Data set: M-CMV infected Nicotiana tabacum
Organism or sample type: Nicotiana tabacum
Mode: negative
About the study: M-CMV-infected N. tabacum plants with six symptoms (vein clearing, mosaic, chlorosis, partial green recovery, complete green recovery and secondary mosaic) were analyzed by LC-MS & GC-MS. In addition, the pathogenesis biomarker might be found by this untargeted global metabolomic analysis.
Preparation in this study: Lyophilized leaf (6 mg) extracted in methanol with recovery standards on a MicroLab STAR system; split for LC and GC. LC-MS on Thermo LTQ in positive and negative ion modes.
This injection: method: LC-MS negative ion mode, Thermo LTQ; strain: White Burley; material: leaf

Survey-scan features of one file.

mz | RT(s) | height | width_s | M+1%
845.6 | 333 | 1.7e3 | 7 | -
548.6 | 333 | 1.6e3 | 4 | -
885.5 | 333 | 1.5e3 | 7 | -
802.9 | 333 | 1.2e3 | 6 | -
620.1 | 333 | 3.7e3 | 4 | -
730.8 | 333 | 3.1e3 | 8 | -
879.5 | 333 | 2.1e3 | 2 | -
524.6 | 333 | 1.7e3 | 3 | -
813.2 | 333 | 1.6e3 | 3 | -
847.5 | 333 | 5.2e3 | 10 | 51
683.0 | 333 | 4.5e3 | 5 | -
903.6 | 333 | 2.4e3 | 4 | 48
955.6 | 333 | 1.8e3 | 12 | -
781.6 | 333 | 1.4e3 | 2 | -
651.7 | 334 | 3.2e3 | 5 | -
465.7 | 334 | 2.3e3 | 11 | -
174.1 | 334 | 2.2e3 | 7 | -
830.3 | 334 | 2.0e3 | 6 | -
372.3 | 334 | 1.7e3 | 2 | -
818.8 | 334 | 4.1e3 | 3 | -
803.8 | 334 | 3.6e3 | 3 | -
354.4 | 334 | 2.7e3 | 5 | -
508.7 | 334 | 2.5e3 | 5 | -
733.8 | 334 | 2.4e3 | 7 | -
552.7 | 334 | 2.0e3 | 5 | -
615.6 | 334 | 1.8e3 | 6 | -
900.2 | 334 | 1.7e3 | 2 | 71
736.7 | 334 | 1.5e3 | 9 | -
858.6 | 334 | 1.1e3 | 3 | -
828.9 | 334 | 9.8e2 | 3 | -
816.2 | 335 | 4.2e3 | 5 | -
916.5 | 335 | 4.1e3 | 2 | -
872.7 | 335 | 3.3e3 | 3 | -
439.5 | 335 | 2.7e3 | 14 | -
728.7 | 335 | 2.7e3 | 1 | 66
425.5 | 335 | 2.6e3 | 5 | -
228.3 | 335 | 2.4e3 | 6 | -
890.6 | 335 | 2.4e3 | 6 | -
891.6 | 335 | 2.2e3 | 11 | -
771.0 | 335 | 2.0e3 | 6 | -
704.6 | 335 | 1.9e3 | 3 | -
768.6 | 335 | 1.8e3 | 3 | -
315.1 | 335 | 1.5e3 | 3 | -
913.4 | 335 | 1.4e3 | 3 | -
509.5 | 335 | 4.4e3 | 3 | -
587.6 | 335 | 3.7e3 | 4 | -
160.3 | 335 | 3.4e3 | 4 | -
727.6 | 335 | 3.3e3 | 4 | -
289.4 | 335 | 1.8e3 | 2 | -
797.7 | 335 | 1.8e3 | 5 | -
743.8 | 335 | 1.1e3 | 3 | -
210.2 | 335 | 8.9e2 | 4 | -
638.8 | 335 | 4.3e3 | 9 | -
889.0 | 335 | 3.9e3 | 6 | -
415.1 | 335 | 3.4e3 | 6 | -
80.9 | 335 | 1.3e3 | 9 | -
848.5 | 336 | 3.8e3 | 8 | -
757.6 | 336 | 2.9e3 | 6 | -
741.0 | 336 | 2.7e3 | 3 | -
668.6 | 336 | 2.3e3 | 6 | -
501.2 | 336 | 1.6e3 | 3 | -
388.4 | 336 | 1.4e3 | 5 | -
109.0 | 336 | 3.4e3 | 4 | -
335.4 | 336 | 1.7e3 | 3 | -
888.2 | 337 | 5.0e3 | 12 | -
691.2 | 337 | 3.5e3 | 3 | -
666.6 | 337 | 3.3e3 | 6 | -
430.0 | 337 | 2.0e3 | 4 | -
687.7 | 337 | 1.7e3 | 2 | -
979.3 | 337 | 1.2e3 | 3 | -
386.7 | 337 | 1.2e3 | 3 | -
537.5 | 337 | 4.2e3 | 2 | -
841.8 | 337 | 3.9e3 | 3 | 38
595.4 | 337 | 3.7e3 | 3 | -
795.1 | 337 | 3.7e3 | 4 | -
563.7 | 337 | 3.1e3 | 8 | -
547.6 | 337 | 2.9e3 | 3 | -
915.7 | 337 | 2.6e3 | 3 | -
606.9 | 337 | 2.4e3 | 6 | -
829.7 | 337 | 2.2e3 | 9 | -
617.7 | 337 | 2.2e3 | 4 | -
669.6 | 337 | 2.2e3 | 3 | -
904.0 | 337 | 2.1e3 | 3 | -
837.5 | 337 | 2.0e3 | 6 | -
931.4 | 337 | 1.8e3 | 3 | -
312.6 | 337 | 1.5e3 | 3 | -
198.1 | 338 | 5.2e3 | 9 | -
489.4 | 338 | 5.1e3 | 2 | 47
677.4 | 338 | 4.5e3 | 3 | -
765.8 | 338 | 4.3e3 | 4 | -
681.6 | 338 | 3.7e3 | 4 | -
674.0 | 338 | 3.6e3 | 10 | -
657.3 | 338 | 3.1e3 | 2 | -
465.5 | 338 | 3.0e3 | 2 | 38
652.1 | 338 | 3.0e3 | 3 | -
594.6 | 338 | 2.2e3 | 4 | -
905.3 | 338 | 2.1e3 | 3 | -
641.5 | 338 | 1.9e3 | 5 | -
86.1 | 338 | 1.7e3 | 6 | -
951.6 | 338 | 1.5e3 | 7 | -
521.8 | 338 | 1.3e3 | 4 | -
439.7 | 338 | 1.1e3 | 3 | -
156.1 | 338 | 8.9e2 | 5 | -
443.5 | 338 | 4.0e3 | 2 | -
856.5 | 338 | 3.9e3 | 3 | -
512.7 | 338 | 3.7e3 | 3 | -
863.4 | 338 | 2.7e3 | 4 | -
640.6 | 338 | 2.6e3 | 3 | -
855.0 | 338 | 2.4e3 | 3 | -
843.3 | 338 | 2.3e3 | 3 | -
508.1 | 338 | 2.1e3 | 3 | -
809.7 | 338 | 1.9e3 | 5 | -
363.5 | 338 | 1.4e3 | 4 | -
222.3 | 338 | 1.3e3 | 4 | -
856.8 | 339 | 3.8e3 | 9 | -
811.8 | 339 | 2.5e3 | 2 | -
653.8 | 339 | 2.3e3 | 5 | -
538.7 | 339 | 1.9e3 | 11 | -
846.0 | 339 | 1.8e3 | 4 | -
742.6 | 339 | 1.7e3 | 5 | -
340.8 | 339 | 1.6e3 | 3 | -
755.2 | 339 | 1.6e3 | 3 | -
720.8 | 339 | 4.0e3 | 11 | -
351.3 | 339 | 3.8e3 | 3 | -
306.4 | 339 | 3.7e3 | 2 | -
378.9 | 339 | 3.7e3 | 4 | -
389.2 | 339 | 3.2e3 | 5 | -
836.4 | 339 | 3.0e3 | 4 | -
729.8 | 339 | 2.4e3 | 4 | -
141.1 | 339 | 2.3e3 | 10 | -
424.6 | 339 | 1.7e3 | 5 | -
408.6 | 339 | 3.6e3 | 4 | -
703.8 | 339 | 2.9e3 | 5 | 27
909.1 | 339 | 2.8e3 | 4 | -
608.8 | 339 | 2.7e3 | 6 | -
623.7 | 339 | 2.1e3 | 7 | -
955.6 | 339 | 1.7e3 | 2 | -
971.1 | 339 | 1.2e3 | 4 | -
396.8 | 340 | 5.5e3 | 3 | -
410.5 | 340 | 4.9e3 | 3 | -
814.0 | 340 | 4.3e3 | 2 | -
374.5 | 340 | 3.8e3 | 10 | -
846.8 | 340 | 2.9e3 | 3 | -
696.3 | 340 | 2.8e3 | 6 | -
688.1 | 340 | 2.7e3 | 5 | -
701.7 | 340 | 2.6e3 | 8 | -
707.9 | 340 | 2.4e3 | 2 | -
280.3 | 340 | 2.1e3 | 2 | -
132.2 | 340 | 2.1e3 | 8 | -
658.0 | 340 | 1.9e3 | 4 | -
953.0 | 340 | 1.8e3 | 5 | -
916.5 | 340 | 1.7e3 | 5 | -
524.5 | 340 | 1.6e3 | 5 | -
891.9 | 340 | 1.5e3 | 4 | -
663.8 | 340 | 5.4e3 | 4 | -
515.5 | 340 | 4.3e3 | 6 | -
291.4 | 340 | 3.6e3 | 3 | -
369.5 | 340 | 3.4e3 | 11 | -
679.5 | 340 | 2.9e3 | 4 | -
688.8 | 340 | 2.5e3 | 6 | -
935.1 | 340 | 2.4e3 | 2 | -
391.5 | 340 | 1.5e3 | 5 | -
898.7 | 340 | 1.3e3 | 2 | -
962.5 | 340 | 1.0e3 | 3 | -
682.6 | 341 | 4.1e3 | 3 | -
478.5 | 341 | 3.5e3 | 3 | -
699.6 | 341 | 3.1e3 | 4 | -
597.6 | 341 | 2.1e3 | 8 | -
945.7 | 341 | 1.7e3 | 3 | -
466.0 | 341 | 1.6e3 | 5 | -
838.4 | 341 | 1.4e3 | 5 | -
409.7 | 341 | 4.9e3 | 5 | -
392.2 | 341 | 4.7e3 | 8 | -
360.6 | 341 | 3.9e3 | 2 | -
307.5 | 341 | 3.7e3 | 3 | -
606.8 | 341 | 3.0e3 | 14 | -
870.8 | 341 | 2.9e3 | 6 | -
711.7 | 341 | 2.8e3 | 2 | -
690.2 | 341 | 2.6e3 | 8 | -
175.1 | 341 | 2.4e3 | 3 | -
921.2 | 341 | 2.3e3 | 3 | -
670.9 | 341 | 2.0e3 | 5 | -
757.8 | 341 | 1.8e3 | 11 | -
642.8 | 341 | 1.4e3 | 8 | -
278.5 | 341 | 1.3e3 | 3 | -
555.1 | 341 | 1.3e3 | 5 | -
507.1 | 341 | 3.6e3 | 6 | -
690.7 | 341 | 3.2e3 | 5 | -
707.0 | 341 | 2.9e3 | 5 | -
355.0 | 341 | 2.5e3 | 2 | -
593.8 | 341 | 1.9e3 | 6 | -
807.4 | 341 | 1.9e3 | 4 | -
641.9 | 341 | 1.6e3 | 4 | -
581.6 | 341 | 1.4e3 | 3 | -
751.2 | 341 | 1.2e3 | 3 | -
554.6 | 341 | 7.9e2 | 3 | -
358.2 | 342 | 5.2e3 | 6 | -
811.4 | 342 | 4.5e3 | 2 | -
804.8 | 342 | 2.1e3 | 3 | -
794.1 | 342 | 1.8e3 | 6 | -
197.2 | 342 | 1.7e3 | 16 | -
971.6 | 342 | 1.7e3 | 7 | -
196.2 | 342 | 9.1e2 | 3 | -
674.9 | 342 | 4.4e3 | 8 | -
609.4 | 342 | 3.9e3 | 4 | -
722.9 | 342 | 3.5e3 | 4 | -
778.7 | 342 | 3.5e3 | 3 | -
294.3 | 342 | 3.0e3 | 2 | -
766.8 | 342 | 2.8e3 | 3 | -
434.7 | 342 | 2.6e3 | 6 | -
479.6 | 342 | 2.6e3 | 7 | -
223.2 | 342 | 2.4e3 | 4 | -
432.7 | 342 | 1.7e3 | 8 | -
539.6 | 342 | 1.5e3 | 3 | -
156.2 | 342 | 1.4e3 | 6 | -
263.5 | 342 | 1.2e3 | 3 | -
678.1 | 343 | 4.6e3 | 3 | 45
385.3 | 343 | 3.6e3 | 10 | -
942.7 | 343 | 3.5e3 | 6 | -
381.6 | 343 | 2.5e3 | 6 | -
705.9 | 343 | 2.0e3 | 9 | -
108.0 | 343 | 2.0e3 | 14 | -
782.8 | 343 | 1.7e3 | 10 | -
979.8 | 343 | 1.5e3 | 3 | -
207.1 | 343 | 1.2e3 | 3 | -
691.1 | 343 | 3.5e3 | 4 | -
499.7 | 343 | 3.5e3 | 2 | -
385.9 | 343 | 1.9e3 | 4 | -
802.6 | 343 | 1.9e3 | 6 | -
502.7 | 343 | 1.9e3 | 5 | -
625.6 | 343 | 1.7e3 | 3 | -
982.9 | 343 | 1.3e3 | 4 | -
655.6 | 344 | 3.9e3 | 3 | -
520.7 | 344 | 3.9e3 | 5 | -
677.1 | 344 | 3.4e3 | 3 | -
396.4 | 344 | 3.4e3 | 5 | -
703.1 | 344 | 2.9e3 | 7 | -
610.5 | 344 | 2.4e3 | 3 | -
94.1 | 344 | 1.8e3 | 6 | -
864.6 | 344 | 1.5e3 | 6 | -
950.6 | 344 | 9.7e2 | 4 | -
290.4 | 344 | 8.6e2 | 3 | -
656.7 | 344 | 2.7e3 | 3 | -
910.3 | 344 | 2.5e3 | 6 | -
670.4 | 344 | 2.3e3 | 3 | -
154.1 | 344 | 1.4e3 | 5 | -
493.5 | 344 | 1.3e3 | 2 | -
723.9 | 344 | 9.8e2 | 2 | -
639.8 | 344 | 3.5e3 | 4 | -
855.9 | 344 | 3.5e3 | 3 | -
692.8 | 344 | 2.1e3 | 5 | -
270.6 | 344 | 2.0e3 | 2 | -
694.8 | 344 | 1.8e3 | 4 | -
684.9 | 344 | 1.7e3 | 2 | -
912.2 | 344 | 1.4e3 | 2 | -
415.5 | 345 | 5.1e3 | 2 | -
496.6 | 345 | 4.6e3 | 4 | -
394.4 | 345 | 3.9e3 | 2 | -
505.6 | 345 | 3.6e3 | 2 | -
355.3 | 345 | 3.3e3 | 3 | -
462.6 | 345 | 2.5e3 | 9 | -
361.5 | 345 | 1.9e3 | 4 | -
209.3 | 345 | 1.4e3 | 3 | -
548.6 | 345 | 1.4e3 | 3 | -
391.0 | 345 | 1.2e3 | 3 | -
295.5 | 345 | 5.3e3 | 2 | -
233.3 | 345 | 5.1e3 | 5 | -
116.1 | 345 | 2.8e3 | 6 | -
463.6 | 345 | 2.8e3 | 2 | -
796.6 | 345 | 2.8e3 | 5 | -
383.4 | 345 | 2.6e3 | 6 | -
369.4 | 345 | 2.6e3 | 3 | -
370.5 | 345 | 2.5e3 | 2 | -
265.3 | 345 | 1.9e3 | 7 | -
749.0 | 345 | 1.8e3 | 3 | -
596.6 | 346 | 3.4e3 | 6 | -
599.5 | 346 | 2.7e3 | 4 | -
838.1 | 346 | 2.6e3 | 6 | -
891.7 | 346 | 2.4e3 | 2 | -
933.8 | 346 | 1.9e3 | 4 | -
935.5 | 346 | 1.8e3 | 3 | -
915.6 | 346 | 1.6e3 | 3 | -
549.5 | 346 | 1.4e3 | 6 | -
603.0 | 346 | 1.4e3 | 4 | -
755.7 | 346 | 1.3e3 | 5 | -
595.5 | 346 | 4.8e3 | 4 | -
931.6 | 346 | 4.7e3 | 8 | -
461.6 | 346 | 4.6e3 | 5 | -
507.6 | 346 | 3.9e3 | 10 | -
879.8 | 346 | 3.4e3 | 3 | -
794.6 | 346 | 3.2e3 | 5 | -
328.5 | 346 | 3.0e3 | 10 | -
378.3 | 346 | 2.8e3 | 2 | -
581.3 | 346 | 2.5e3 | 3 | -
126.1 | 346 | 2.4e3 | 15 | -
657.7 | 346 | 2.3e3 | 4 | -
379.4 | 346 | 1.7e3 | 4 | -
978.5 | 346 | 1.6e3 | 3 | 81
971.1 | 346 | 1.5e3 | 3 | -
989.8 | 346 | 1.1e3 | 3 | -
676.8 | 347 | 5.2e3 | 15 | 60
364.4 | 347 | 4.8e3 | 2 | -
416.4 | 347 | 4.8e3 | 2 | -
704.4 | 347 | 4.7e3 | 3 | -
464.5 | 347 | 4.5e3 | 3 | -
965.8 | 347 | 4.1e3 | 1 | -
673.7 | 347 | 4.0e3 | 13 | -
753.6 | 347 | 3.1e3 | 2 | -
680.7 | 347 | 3.1e3 | 5 | -
954.8 | 347 | 2.4e3 | 4 | 69
451.6 | 347 | 2.3e3 | 6 | -
365.5 | 347 | 2.2e3 | 6 | -
890.4 | 347 | 1.4e3 | 2 | -
614.6 | 347 | 1.2e3 | 2 | -
703.6 | 347 | 5.1e3 | 3 | -
473.3 | 347 | 4.9e3 | 2 | -
662.7 | 347 | 4.7e3 | 8 | -
313.5 | 347 | 4.6e3 | 3 | -
750.9 | 347 | 4.2e3 | 2 | -
749.7 | 347 | 3.9e3 | 5 | -
387.3 | 347 | 3.9e3 | 5 | -
682.5 | 347 | 3.6e3 | 2 | -
211.2 | 347 | 2.0e3 | 8 | -
521.6 | 347 | 1.8e3 | 5 | -
206.3 | 347 | 1.2e3 | 3 | -
420.6 | 347 | 5.1e3 | 5 | -
809.6 | 347 | 3.0e3 | 5 | -
427.4 | 347 | 2.9e3 | 4 | -
738.8 | 347 | 2.8e3 | 4 | -
700.6 | 347 | 2.5e3 | 3 | -
391.4 | 347 | 2.3e3 | 4 | -
619.3 | 347 | 2.0e3 | 2 | -
481.7 | 347 | 1.9e3 | 4 | -
837.5 | 347 | 1.7e3 | 3 | -
958.2 | 347 | 1.4e3 | 3 | -
277.4 | 348 | 4.9e3 | 3 | -
425.9 | 348 | 3.7e3 | 2 | -
180.1 | 348 | 3.6e3 | 28 | -
421.5 | 348 | 2.4e3 | 12 | -
225.2 | 348 | 2.4e3 | 7 | -
201.2 | 348 | 2.1e3 | 9 | -
616.9 | 348 | 1.6e3 | 6 | -
120.0 | 348 | 1.1e3 | 3 | -
279.4 | 348 | 5.3e3 | 7 | -
801.5 | 348 | 5.0e3 | 3 | -
857.3 | 348 | 4.1e3 | 5 | -
393.9 | 348 | 3.4e3 | 8 | -
702.4 | 348 | 3.0e3 | 5 | -
497.6 | 348 | 2.9e3 | 6 | -
735.7 | 348 | 2.5e3 | 10 | 41
803.6 | 348 | 2.4e3 | 3 | -
607.8 | 348 | 2.2e3 | 4 | -
694.8 | 348 | 1.8e3 | 6 | -
554.6 | 348 | 1.5e3 | 5 | -
388.0 | 348 | 1.3e3 | 3 | -
653.6 | 349 | 5.5e3 | 2 | 59
751.6 | 349 | 4.6e3 | 5 | 65
373.7 | 349 | 4.4e3 | 4 | -
932.6 | 349 | 2.5e3 | 7 | -
553.5 | 349 | 2.4e3 | 4 | -
715.7 | 349 | 2.2e3 | 2 | -
485.5 | 349 | 2.2e3 | 7 | -
878.8 | 349 | 2.0e3 | 3 | -
382.3 | 349 | 2.0e3 | 2 | -
905.7 | 349 | 1.4e3 | 3 | -
921.0 | 349 | 1.3e3 | 3 | -
652.7 | 349 | 4.1e3 | 7 | -
565.7 | 349 | 2.7e3 | 3 | -
906.6 | 349 | 2.3e3 | 4 | -
439.5 | 349 | 2.0e3 | 10 | -
967.5 | 349 | 1.1e3 | 3 | -
959.4 | 349 | 4.9e3 | 6 | 49
376.4 | 349 | 4.5e3 | 5 | -
689.5 | 349 | 4.2e3 | 5 | -
453.7 | 349 | 3.6e3 | 3 | -
776.1 | 349 | 3.1e3 | 4 | -
396.4 | 349 | 2.6e3 | 3 | -
627.6 | 349 | 2.4e3 | 3 | -
818.1 | 349 | 2.3e3 | 3 | -
699.5 | 349 | 2.2e3 | 3 | -
739.8 | 349 | 2.2e3 | 3 | -
723.8 | 349 | 9.6e2 | 2 | -
329.3 | 350 | 5.5e3 | 14 | -
384.3 | 350 | 4.9e3 | 3 | -
181.1 | 350 | 2.7e3 | 14 | -
191.2 | 350 | 2.2e3 | 13 | -
695.7 | 350 | 2.0e3 | 4 | -
981.3 | 350 | 1.6e3 | 3 | -
539.7 | 350 | 1.6e3 | 3 | -
805.0 | 350 | 1.6e3 | 7 | -
483.2 | 350 | 1.4e3 | 3 | -
749.5 | 350 | 5.0e3 | 7 | -
328.9 | 350 | 4.7e3 | 7 | -
681.5 | 350 | 3.7e3 | 6 | -
295.4 | 350 | 2.5e3 | 2 | -
698.6 | 350 | 2.2e3 | 2 | -
493.7 | 350 | 2.1e3 | 3 | -
900.5 | 350 | 2.1e3 | 5 | 91
249.3 | 350 | 2.0e3 | 14 | -
836.9 | 350 | 1.5e3 | 4 | -
